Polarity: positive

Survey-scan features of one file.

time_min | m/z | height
16.63 | 715.200 | 9.3e0
16.63 | 142.989 | 9.1e0
16.64 | 182.188 | 3.1e1
16.64 | 594.586 | 2.8e1
16.64 | 634.615 | 2.4e1
16.65 | 577.534 | 1.9e1
16.65 | 692.713 | 1.3e1
16.66 | 606.604 | 3.6e1
16.66 | 184.990 | 1.9e1
16.66 | 540.557 | 1.7e1
16.66 | 171.150 | 1.3e1
16.67 | 805.551 | 2.6e1
16.67 | 508.482 | 1.2e1
16.68 | 167.039 | 3.6e1
16.68 | 566.562 | 3.0e1
16.68 | 315.188 | 1.0e1
16.68 | 129.991 | 1.2e1
16.69 | 606.586 | 2.8e1
16.69 | 582.583 | 2.5e1
16.69 | 784.563 | 2.0e1
16.69 | 644.618 | 2.0e1
16.70 | 646.620 | 2.1e1
16.70 | 676.700 | 1.5e1
16.70 | 674.651 | 1.5e1
16.70 | 642.583 | 9.1e0
16.71 | 554.564 | 2.4e1
16.73 | 141.963 | 2.4e1
16.73 | 660.643 | 2.1e1
16.73 | 487.361 | 1.5e1
16.73 | 140.996 | 1.1e1
16.73 | 182.967 | 1.1e1
16.73 | 580.577 | 3.1e1
16.73 | 564.542 | 2.6e1
16.74 | 588.548 | 2.1e1
16.74 | 678.685 | 1.5e1
16.74 | 136.023 | 1.3e1
16.76 | 594.592 | 3.2e1
16.76 | 538.526 | 3.0e1
16.76 | 648.643 | 2.6e1
16.76 | 560.518 | 1.6e1
16.76 | 628.567 | 1.5e1
16.76 | 625.644 | 9.1e0
16.77 | 273.168 | 3.9e1
16.77 | 618.596 | 3.5e1
16.77 | 730.706 | 8.2e0
16.78 | 338.343 | 4.3e1
16.79 | 630.589 | 2.4e1
16.79 | 628.584 | 1.7e1
16.79 | 129.987 | 1.3e1
16.79 | 804.561 | 8.1e0
16.79 | 552.544 | 2.6e1
16.79 | 522.498 | 1.7e1
16.79 | 751.531 | 1.0e1
16.80 | 592.574 | 3.2e1
16.80 | 540.545 | 2.5e1
16.80 | 406.337 | 2.5e1
16.80 | 103.958 | 2.4e1
16.80 | 587.527 | 1.8e1
16.81 | 636.640 | 3.0e1
16.81 | 593.457 | 2.4e1
16.81 | 548.508 | 2.0e1
16.81 | 649.638 | 1.5e1
16.81 | 609.603 | 1.4e1
16.81 | 149.935 | 1.4e1
16.81 | 124.090 | 1.1e1
16.82 | 541.118 | 3.7e1
16.82 | 565.533 | 1.7e1
16.82 | 170.094 | 1.5e1
16.82 | 573.518 | 1.1e1
16.82 | 509.472 | 9.1e0
16.83 | 539.174 | 2.5e1
16.83 | 588.531 | 1.9e1
16.83 | 250.176 | 1.7e1
16.83 | 551.541 | 1.5e1
16.83 | 547.499 | 1.1e1
16.84 | 149.021 | 1.9e1
16.84 | 339.346 | 1.6e1
16.84 | 158.968 | 1.1e1
16.84 | 593.572 | 2.1e1
16.84 | 602.555 | 2.0e1
16.85 | 578.558 | 3.0e1
16.85 | 399.309 | 1.9e1
16.85 | 565.547 | 1.9e1
16.85 | 603.560 | 1.7e1
16.85 | 508.488 | 1.5e1
16.86 | 215.134 | 1.6e1
16.86 | 595.599 | 1.6e1
16.86 | 661.641 | 1.5e1
16.86 | 506.483 | 1.4e1
16.86 | 567.583 | 1.2e1
16.86 | 515.397 | 9.1e0
16.87 | 592.580 | 3.7e1
16.87 | 550.538 | 2.5e1
16.87 | 574.519 | 2.3e1
16.87 | 624.642 | 2.2e1
16.87 | 112.017 | 1.2e1
16.88 | 607.591 | 2.9e1
16.88 | 582.584 | 2.7e1
16.88 | 605.584 | 1.8e1
16.88 | 621.625 | 1.6e1
